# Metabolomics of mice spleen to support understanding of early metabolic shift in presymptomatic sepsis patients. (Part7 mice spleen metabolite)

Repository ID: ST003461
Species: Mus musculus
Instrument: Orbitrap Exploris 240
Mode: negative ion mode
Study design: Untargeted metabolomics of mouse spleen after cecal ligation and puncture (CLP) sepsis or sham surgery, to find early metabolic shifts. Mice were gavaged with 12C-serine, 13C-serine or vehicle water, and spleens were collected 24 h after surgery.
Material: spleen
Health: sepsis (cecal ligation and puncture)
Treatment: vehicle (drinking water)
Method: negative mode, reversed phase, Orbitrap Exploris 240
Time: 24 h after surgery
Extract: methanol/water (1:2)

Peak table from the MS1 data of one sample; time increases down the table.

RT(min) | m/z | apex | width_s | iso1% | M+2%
6.92 | 488.066 | 6.0e4 | 3 | - | -
6.92 | 198.114 | 3.8e4 | 3 | - | -
6.94 | 155.874 | 2.4e5 | 63 | - | -
6.94 | 220.896 | 5.0e4 | 32 | - | -
6.94 | 216.864 | 3.7e4 | 39 | - | -
6.96 | 384.175 | 1.0e5 | 3 | - | -
6.96 | 748.847 | 8.6e4 | 4 | 91 | -
6.96 | 333.178 | 5.9e4 | 3 | - | -
6.97 | 514.325 | 5.2e4 | 3 | - | -
6.97 | 487.306 | 4.0e4 | 3 | - | -
6.98 | 245.097 | 1.9e5 | 3 | - | -
6.98 | 527.271 | 1.3e5 | 3 | - | -
6.98 | 449.254 | 4.4e4 | 3 | - | -
7.01 | 171.066 | 1.1e5 | 3 | - | -
7.01 | 378.217 | 9.7e4 | 3 | - | -
7.01 | 405.235 | 7.9e4 | 3 | 27 | -
7.01 | 410.227 | 7.0e4 | 3 | - | -
7.01 | 152.978 | 6.2e4 | 75 | - | -
7.01 | 279.866 | 3.6e4 | 34 | - | -
7.02 | 350.151 | 1.1e5 | 3 | - | -
7.02 | 199.043 | 8.1e4 | 3 | - | -
7.02 | 872.956 | 7.2e4 | 3 | 86 | -
7.03 | 244.985 | 2.5e5 | 4 | - | -
7.03 | 180.989 | 1.2e5 | 4 | - | -
7.04 | 734.850 | 4.8e4 | 3 | - | -
7.04 | 376.224 | 4.1e4 | 3 | - | -
7.05 | 274.112 | 6.3e4 | 3 | - | -
7.06 | 146.961 | 9.3e4 | 126 | - | -
7.06 | 151.884 | 6.5e4 | 51 | - | -
7.06 | 334.036 | 5.4e4 | 3 | - | -
7.06 | 324.007 | 4.2e4 | 3 | - | -
7.06 | 157.087 | 3.5e4 | 3 | - | -
7.07 | 514.325 | 7.1e4 | 3 | - | -
7.08 | 182.989 | 7.1e4 | 11 | - | -
7.08 | 285.080 | 6.5e4 | 3 | - | -
7.08 | 102.934 | 5.2e4 | 5 | - | -
7.10 | 230.986 | 1.1e5 | 3 | - | -
7.12 | 261.134 | 9.9e4 | 3 | - | -
7.12 | 227.092 | 8.0e4 | 3 | - | -
7.12 | 199.887 | 4.7e4 | 57 | - | -
7.13 | 157.872 | 1.8e5 | 63 | - | -
7.13 | 206.855 | 4.2e4 | 42 | - | -
7.14 | 524.776 | 3.5e4 | 68 | - | -
7.16 | 195.874 | 8.1e4 | 34 | - | -
7.17 | 197.890 | 1.5e5 | 72 | - | -
7.17 | 548.322 | 1.2e5 | 3 | - | -
7.17 | 372.214 | 4.0e4 | 3 | - | -
7.19 | 224.895 | 1.9e5 | 23 | - | -
7.19 | 238.875 | 1.6e5 | 41 | - | -
7.19 | 239.093 | 1.4e5 | 3 | - | -
7.19 | 157.899 | 1.0e5 | 45 | - | -
7.19 | 158.908 | 9.0e4 | 41 | - | -
7.19 | 226.892 | 6.1e4 | 30 | - | -
7.19 | 150.876 | 5.5e4 | 41 | - | -
7.19 | 398.191 | 4.7e4 | 3 | - | -
7.20 | 209.923 | 3.5e4 | 10 | - | -
7.21 | 102.934 | 4.4e4 | 3 | - | -
7.25 | 183.005 | 1.6e5 | 3 | - | -
7.25 | 211.098 | 1.3e5 | 5 | - | -
7.26 | 101.981 | 6.0e4 | 126 | - | -
7.27 | 309.963 | 1.5e5 | 4 | - | -
7.27 | 299.935 | 1.0e5 | 3 | - | -
7.27 | 249.032 | 5.7e4 | 3 | - | -
7.27 | 102.934 | 5.3e4 | 7 | - | -
7.29 | 332.020 | 1.2e5 | 3 | - | -
7.29 | 321.991 | 8.5e4 | 3 | - | -
7.29 | 125.097 | 6.6e4 | 3 | - | -
7.29 | 209.079 | 6.4e4 | 3 | - | -
7.29 | 287.023 | 6.4e4 | 3 | - | -
7.29 | 299.096 | 5.1e4 | 3 | - | -
7.29 | 339.956 | 4.8e4 | 3 | - | -
7.29 | 311.962 | 4.4e4 | 4 | - | -
7.29 | 102.957 | 4.1e4 | 101 | - | -
7.30 | 155.071 | 4.5e4 | 3 | - | -
7.30 | 173.082 | 3.4e4 | 9 | - | -
7.32 | 348.051 | 1.9e5 | 3 | 17 | -
7.32 | 338.023 | 1.6e5 | 3 | - | -
7.32 | 340.019 | 5.4e4 | 3 | - | -
7.32 | 362.031 | 5.1e4 | 3 | - | -
7.32 | 327.994 | 4.4e4 | 3 | - | -
7.32 | 255.070 | 4.2e4 | 3 | - | -
7.32 | 329.991 | 4.0e4 | 3 | - | -
7.34 | 470.249 | 6.4e4 | 3 | - | -
7.34 | 392.232 | 5.9e4 | 3 | - | -
7.36 | 145.087 | 3.7e4 | 5 | - | -
7.37 | 214.145 | 1.5e5 | 3 | - | -
7.37 | 303.145 | 5.5e4 | 3 | - | -
7.39 | 357.197 | 1.3e5 | 3 | - | -
7.39 | 255.062 | 1.2e5 | 2 | - | -
7.39 | 371.255 | 5.5e4 | 3 | - | -
7.39 | 102.934 | 5.1e4 | 4 | - | -
7.40 | 236.096 | 2.3e5 | 3 | - | -
7.40 | 223.028 | 5.4e4 | 3 | - | -
7.41 | 287.198 | 2.0e5 | 3 | - | -
7.41 | 625.430 | 1.4e5 | 3 | - | -
7.41 | 739.423 | 1.2e5 | 3 | - | -
7.41 | 671.436 | 9.8e4 | 3 | - | -
7.41 | 688.426 | 7.7e4 | 3 | - | -
7.41 | 271.119 | 3.6e4 | 5 | - | -
7.42 | 501.330 | 2.3e5 | 3 | 29 | -
7.42 | 491.301 | 2.2e5 | 3 | 22 | 26
7.42 | 455.324 | 1.6e5 | 3 | - | -
7.42 | 518.320 | 1.4e5 | 3 | 34 | -
7.42 | 185.082 | 1.1e5 | 4 | - | -
7.42 | 514.307 | 5.4e4 | 2 | - | -
7.44 | 210.077 | 7.4e4 | 2 | - | -
7.45 | 251.129 | 4.1e4 | 3 | - | -
7.46 | 313.112 | 4.3e4 | 3 | - | -
7.46 | 403.198 | 4.0e4 | 5 | - | -
7.49 | 159.103 | 4.4e4 | 3 | - | -
7.50 | 165.979 | 1.8e5 | 3 | - | -
7.54 | 231.103 | 1.4e5 | 3 | - | -
7.54 | 102.934 | 5.9e4 | 9 | - | -
7.55 | 185.118 | 7.6e4 | 4 | - | -
7.55 | 269.085 | 5.8e4 | 3 | - | -
7.56 | 188.951 | 8.3e4 | 3 | - | -
7.56 | 294.065 | 7.3e4 | 4 | - | -
7.56 | 144.962 | 6.6e4 | 3 | - | -
7.56 | 190.949 | 5.4e4 | 3 | - | -
7.57 | 228.161 | 2.1e5 | 3 | - | -
7.58 | 417.213 | 6.3e4 | 3 | - | -
7.59 | 250.976 | 2.4e5 | 3 | - | -
7.59 | 134.988 | 1.2e5 | 3 | - | -
7.59 | 345.155 | 9.7e4 | 3 | - | -
7.59 | 152.035 | 7.4e4 | 3 | - | -
7.59 | 287.150 | 6.3e4 | 3 | - | -
7.61 | 507.876 | 3.7e4 | 37 | - | -
7.61 | 83.931 | 3.5e4 | 11 | - | -
7.65 | 462.878 | 1.1e5 | 88 | - | -
7.65 | 221.082 | 7.9e4 | 3 | - | -
7.66 | 442.167 | 4.0e4 | 24 | - | -
7.66 | 239.129 | 3.7e4 | 7 | - | -
7.67 | 241.145 | 4.2e4 | 3 | - | -
7.68 | 431.229 | 1.7e5 | 3 | 25 | -
7.68 | 413.191 | 6.8e4 | 3 | - | -
7.69 | 171.947 | 5.4e4 | 8 | - | -
7.70 | 329.085 | 9.8e4 | 4 | - | -
7.72 | 387.099 | 1.9e5 | 3 | - | -
7.72 | 199.134 | 1.4e5 | 3 | - | -
7.72 | 173.118 | 7.3e4 | 3 | - | -
7.72 | 283.101 | 6.4e4 | 3 | - | -
7.72 | 377.070 | 5.8e4 | 3 | - | -
7.72 | 598.854 | 5.5e4 | 73 | - | -
7.74 | 413.975 | 1.5e5 | 3 | - | -
7.74 | 297.047 | 1.0e5 | 3 | - | -
7.75 | 281.027 | 1.5e5 | 3 | - | -
7.77 | 416.208 | 1.2e5 | 3 | - | -
7.77 | 426.968 | 9.8e4 | 3 | - | -
7.77 | 133.907 | 8.2e4 | 13 | - | -
7.77 | 348.220 | 6.8e4 | 3 | - | -
7.77 | 669.750 | 4.5e4 | 14 | - | -
7.78 | 327.164 | 4.8e4 | 3 | - | -
7.79 | 253.145 | 9.0e4 | 3 | - | -
7.79 | 190.934 | 5.1e4 | 5 | - | -
7.79 | 497.849 | 3.6e4 | 35 | - | -
7.80 | 211.134 | 3.7e4 | 4 | - | -
7.80 | 489.825 | 3.5e4 | 38 | - | -
7.81 | 193.087 | 8.1e4 | 3 | - | -
7.81 | 102.934 | 8.1e4 | 17 | - | -
7.82 | 223.901 | 8.1e4 | 20 | - | -
7.82 | 406.862 | 4.4e4 | 10 | - | -
7.82 | 176.949 | 4.2e4 | 9 | - | -
7.82 | 223.951 | 3.6e4 | 10 | - | -
7.83 | 375.950 | 1.8e5 | 3 | - | -
7.83 | 396.960 | 9.5e4 | 3 | - | -
7.83 | 278.890 | 4.1e4 | 49 | - | -
7.84 | 610.810 | 5.2e4 | 63 | - | -
7.84 | 127.942 | 4.7e4 | 18 | - | -
7.84 | 200.859 | 4.5e4 | 22 | - | -
7.86 | 229.144 | 8.3e4 | 3 | - | -
7.87 | 327.906 | 3.8e4 | 23 | - | -
7.89 | 146.966 | 7.6e4 | 176 | - | -
7.89 | 106.944 | 6.6e4 | 5 | - | -
7.89 | 141.912 | 3.4e4 | 23 | - | -
7.90 | 464.803 | 4.7e4 | 60 | - | -
7.90 | 184.890 | 3.6e4 | 14 | - | -
7.91 | 488.238 | 1.3e5 | 3 | - | -
7.91 | 315.182 | 9.4e4 | 3 | - | -
7.91 | 411.881 | 6.3e4 | 70 | - | -
7.91 | 294.954 | 5.3e4 | 68 | - | -
7.91 | 435.206 | 5.1e4 | 3 | - | -
7.91 | 541.824 | 4.0e4 | 32 | - | -
7.91 | 756.740 | 3.5e4 | 30 | - | -
7.92 | 754.739 | 5.2e4 | 71 | - | -
7.92 | 530.792 | 4.6e4 | 92 | - | -
7.92 | 330.827 | 4.0e4 | 16 | - | -
7.92 | 178.904 | 3.6e4 | 57 | - | -
7.93 | 452.923 | 5.3e4 | 82 | - | -
7.93 | 346.864 | 4.2e4 | 77 | - | -
7.93 | 793.691 | 3.9e4 | 18 | - | -
7.94 | 342.854 | 3.7e4 | 23 | - | -
7.95 | 676.797 | 8.1e4 | 62 | - | -
7.95 | 738.767 | 4.5e4 | 22 | - | -
7.95 | 744.784 | 4.0e4 | 19 | - | -
7.95 | 238.858 | 3.7e4 | 14 | - | -
7.96 | 617.768 | 3.7e4 | 38 | - | -
7.96 | 343.893 | 3.6e4 | 33 | - | -
7.98 | 428.070 | 2.1e5 | 3 | 23 | -
7.98 | 438.098 | 1.7e5 | 3 | - | -
7.98 | 239.067 | 1.2e5 | 3 | - | -
